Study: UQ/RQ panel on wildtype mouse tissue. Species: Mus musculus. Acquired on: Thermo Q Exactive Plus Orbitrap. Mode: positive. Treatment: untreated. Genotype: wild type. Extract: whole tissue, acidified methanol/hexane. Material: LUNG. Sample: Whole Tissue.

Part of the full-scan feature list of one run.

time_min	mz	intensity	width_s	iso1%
6.13	736.547	6.5e4	84	-
6.16	640.589	1.4e5	30	48
6.16	881.656	7.4e4	32	-
6.16	683.364	5.9e4	4	-
6.19	943.717	5.0e5	7	63
6.19	922.785	2.1e5	17	73
6.19	969.733	2.1e5	10	71
6.19	953.757	1.1e5	12	69
6.19	948.815	9.1e4	9	-
6.20	927.742	2.5e5	7	64
6.23	614.625	2.3e5	260	-
6.23	709.502	6.7e4	37	-
6.23	611.592	5.9e4	60	-
6.23	881.643	5.9e4	6	-
6.24	621.435	7.5e4	18	-
6.24	931.688	5.9e4	13	70
6.28	903.746	3.8e5	7	70
6.28	898.789	3.3e5	7	63
6.28	601.527	7.9e4	8	-
6.30	919.717	7.2e5	11	63
6.31	951.665	6.4e4	27	-
6.32	893.703	1.1e6	9	62
6.32	867.689	5.0e5	9	57
6.32	877.729	4.8e5	9	66
6.32	872.773	4.2e5	8	61
6.32	851.716	2.4e5	7	58
6.32	846.759	1.8e5	7	55
6.32	879.759	1.0e5	4	-
6.32	820.740	7.3e4	7	-
6.35	825.706	9.5e4	7	59
6.37	879.741	6.2e4	2	-
6.38	841.675	2.3e5	9	63
6.38	610.587	1.3e5	47	-
6.39	683.381	5.8e4	60	-
6.42	775.435	6.9e4	55	-
6.42	858.669	6.2e4	153	-
6.43	613.614	1.5e5	279	-
6.43	615.622	7.7e4	86	-
6.43	863.621	7.5e4	72	-
6.43	967.646	6.0e4	48	-
6.43	923.625	6.0e4	71	-
6.43	931.680	5.9e4	10	-
6.44	946.734	1.9e5	11	-
6.44	971.750	1.1e5	12	67
6.44	881.651	7.5e4	9	-
6.44	934.693	6.9e4	150	-
6.47	929.763	1.2e5	13	75
6.48	945.733	2.6e5	10	-
6.48	879.609	1.2e5	15	-
6.48	621.420	7.7e4	14	-
6.48	619.429	6.7e4	103	-
6.48	639.337	6.5e4	10	-
6.48	801.615	5.7e4	16	-
6.49	924.815	9.0e4	14	-
6.52	881.672	1.0e5	2	74
6.54	908.687	1.2e5	13	-
6.54	665.454	8.1e4	33	-
6.54	886.684	6.1e4	7	-
6.54	892.718	5.7e4	3	-
6.58	865.729	6.6e4	5	84
6.61	709.510	5.6e4	5	-
6.62	638.609	1.4e5	28	49
6.62	855.676	8.0e4	7	66
6.62	927.702	5.8e4	47	-
6.63	880.616	6.8e4	14	-
6.63	621.429	5.8e4	7	-
6.63	931.678	5.6e4	9	55
6.67	668.621	2.0e5	38	47
6.67	923.771	9.7e4	2	-
6.67	882.664	6.2e4	4	-
6.67	955.774	6.0e4	6	64
6.68	696.652	1.7e5	26	58
6.68	709.500	5.8e4	15	-
6.70	898.750	6.4e4	6	-
6.76	905.766	3.5e5	7	65
6.76	900.808	2.6e5	7	61
6.77	921.734	7.9e5	8	65
6.77	923.754	2.2e5	10	37
6.77	621.431	6.3e4	6	-
6.78	895.718	1.1e6	8	63
6.78	601.525	1.1e5	9	-
6.79	879.758	4.8e5	9	60
6.79	874.789	3.8e5	7	62
6.82	665.460	7.4e4	78	-
6.85	869.703	5.7e5	12	59
6.85	832.242	3.0e5	9	79
6.85	853.731	3.0e5	10	56
6.85	848.773	1.8e5	10	62
6.88	666.641	9.8e4	30	42
6.88	709.502	5.7e4	9	-
6.90	907.656	1.3e5	17	-
6.90	843.696	1.2e5	10	58
6.90	827.728	6.3e4	7	-
6.90	951.676	6.0e4	15	-
6.90	621.417	5.8e4	6	-
6.93	881.660	6.9e4	2	80
6.93	621.436	6.6e4	12	-
6.93	925.694	6.0e4	4	-
7.03	951.680	6.8e4	16	-
7.03	621.420	5.8e4	4	-
7.04	947.757	1.1e5	28	-
7.07	881.659	7.2e4	12	-
7.07	948.759	7.2e4	28	-
7.08	925.696	5.5e4	12	-
7.15	868.718	7.3e4	12	-
7.15	908.675	7.2e4	27	-
7.15	857.669	6.0e4	30	-
7.22	908.652	5.6e4	2	-
7.31	950.789	6.9e4	6	-
7.33	923.755	6.9e5	9	61
7.33	907.793	2.9e5	4	65
7.33	902.829	1.7e5	10	65
7.33	926.746	9.1e4	9	-
7.33	900.740	6.2e4	8	-
7.35	881.771	3.1e5	12	66
7.35	876.806	1.9e5	10	-
7.37	621.442	6.3e4	3	-
7.37	649.434	5.7e4	22	33
7.38	897.734	7.2e5	10	58
7.38	907.772	1.8e5	6	-
7.38	877.811	1.2e5	10	-
7.38	615.622	6.7e4	31	-
7.38	951.679	5.8e4	34	-
7.38	927.713	5.6e4	45	-
7.44	850.794	6.6e4	10	-
7.45	856.761	8.6e4	9	-
7.48	871.720	2.1e5	15	60
7.48	855.755	1.4e5	8	-
7.54	925.729	5.9e4	5	-
7.59	621.432	5.7e4	12	-
7.64	925.713	5.6e4	5	70
8.01	941.733	5.6e4	1	-
8.02	923.742	8.4e4	4	69
8.02	867.702	1.2e5	141	65
8.02	881.652	1.0e5	10	-
8.02	886.702	8.2e4	93	-
8.02	936.695	8.0e4	3	-
8.02	879.595	8.0e4	107	-
8.02	615.622	7.1e4	1	-
8.02	934.698	7.1e4	58	-
8.02	731.420	7.1e4	24	-
8.02	927.724	7.0e4	2	69
8.02	818.452	6.7e4	32	-
8.02	931.680	6.6e4	107	56
8.02	615.590	6.4e4	42	-
8.02	905.659	6.3e4	54	64
8.02	915.709	5.9e4	44	-
8.02	865.682	5.8e4	35	-
8.02	906.261	1.4e5	13	85
8.03	951.772	5.7e4	10	-
8.05	941.731	5.6e4	6	-
8.06	615.624	6.3e4	2	-
8.09	621.430	5.5e4	3	-
8.10	909.692	1.7e5	7	-
8.11	910.791	6.6e4	7	-
8.12	909.797	8.5e4	6	-
8.13	904.844	6.3e4	8	-
8.13	925.772	2.8e5	9	61
8.13	924.780	5.5e4	3	-
8.15	910.695	8.2e4	6	-
8.15	621.429	5.7e4	2	-
8.16	841.686	5.8e4	10	-
8.19	927.756	6.7e4	3	-
8.21	915.705	6.1e4	8	-
8.25	882.664	6.3e4	27	-
8.25	649.434	5.5e4	11	-
8.25	907.674	1.6e5	100	-
8.25	899.755	1.3e5	12	64
8.25	923.776	9.6e4	17	-
8.25	927.736	7.1e4	4	-
8.25	621.434	5.7e4	6	-
8.26	615.590	5.9e4	8	-
8.32	927.721	5.7e4	4	-
8.32	925.747	8.4e4	1	-
8.33	923.742	8.0e4	1	-
8.35	923.776	8.3e4	2	55
8.39	923.775	9.6e4	32	-
8.39	925.734	6.5e4	1	61
8.39	665.459	6.3e4	26	-
8.39	801.608	5.6e4	161	-
8.40	894.717	1.3e5	141	-
8.40	936.715	8.7e4	92	-
8.40	915.707	5.7e4	12	-
8.47	951.679	6.1e4	8	59
8.50	709.508	6.1e4	60	-
8.56	915.707	6.5e4	16	-
8.56	905.657	6.3e4	20	-
8.57	909.695	2.4e5	91	63
8.57	883.680	1.6e5	82	-
8.57	891.693	1.2e5	135	62
8.57	908.679	1.0e5	103	-
8.57	941.728	6.8e4	5	53
8.57	951.681	6.7e4	4	54
8.57	914.734	6.7e4	127	-
8.57	615.588	6.6e4	85	-
8.57	857.666	6.6e4	131	-
8.57	925.721	6.3e4	3	-
8.57	940.753	6.2e4	20	-
8.57	887.710	5.9e4	36	-
8.57	899.725	5.8e4	1	-
